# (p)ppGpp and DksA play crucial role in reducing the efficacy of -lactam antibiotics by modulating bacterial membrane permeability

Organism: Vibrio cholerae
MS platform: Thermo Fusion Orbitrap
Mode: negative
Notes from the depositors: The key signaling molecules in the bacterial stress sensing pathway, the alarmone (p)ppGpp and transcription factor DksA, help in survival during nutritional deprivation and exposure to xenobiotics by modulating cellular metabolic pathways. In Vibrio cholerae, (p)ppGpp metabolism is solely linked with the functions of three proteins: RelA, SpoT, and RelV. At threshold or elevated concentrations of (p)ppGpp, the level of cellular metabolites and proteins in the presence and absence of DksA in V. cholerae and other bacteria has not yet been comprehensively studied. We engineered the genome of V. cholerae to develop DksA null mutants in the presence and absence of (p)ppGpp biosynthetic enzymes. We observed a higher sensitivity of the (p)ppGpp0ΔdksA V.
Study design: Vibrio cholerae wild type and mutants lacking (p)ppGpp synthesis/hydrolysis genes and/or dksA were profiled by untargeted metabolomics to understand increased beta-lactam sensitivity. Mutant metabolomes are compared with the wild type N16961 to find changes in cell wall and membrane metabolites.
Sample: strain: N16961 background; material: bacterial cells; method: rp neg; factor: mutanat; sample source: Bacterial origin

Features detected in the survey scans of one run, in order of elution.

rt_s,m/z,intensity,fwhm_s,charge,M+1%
495,356.924,5.8e3,23,-,-
495,329.007,5.7e3,27,-,-
495,354.910,4.6e3,14,-,-
497,175.959,1.2e4,241,-,-
497,214.953,8.7e3,87,-,-
497,361.013,6.3e3,19,-,-
497,566.903,5.6e3,37,-,-
499,291.986,9.8e3,18,-,-
499,363.029,8.0e3,51,-,-
499,237.036,7.5e3,32,-,-
501,91.014,1.3e4,60,-,-
501,261.017,1.1e4,18,-,-
501,168.030,9.5e3,7,-,-
501,269.006,8.9e3,57,-,-
501,346.997,7.8e3,48,-,-
501,372.902,6.9e3,103,-,-
501,103.976,5.1e3,27,-,-
502,205.009,1.5e4,62,-,-
502,395.035,8.5e3,28,-,-
502,282.978,8.2e3,27,-,-
502,419.016,6.2e3,25,-,-
502,128.950,5.7e3,12,-,-
504,230.989,1.0e4,11,-,-
504,243.124,8.7e3,7,-,-
504,283.021,7.2e3,34,-,-
506,171.103,2.3e4,9,-,-
506,159.979,1.5e4,243,-,-
506,447.919,7.6e3,50,-,-
506,331.022,7.0e3,66,-,-
506,640.840,6.3e3,55,-,-
506,230.900,5.9e3,64,-,-
508,333.018,2.2e4,59,-,-
508,354.003,1.1e4,41,-,-
508,281.006,8.7e3,51,-,-
508,262.995,8.0e3,7,-,-
508,159.007,7.8e3,117,-,-
508,370.887,6.3e3,136,-,-
510,190.994,2.2e4,41,-,-
510,175.969,2.0e4,275,-,-
510,255.026,1.7e4,48,-,-
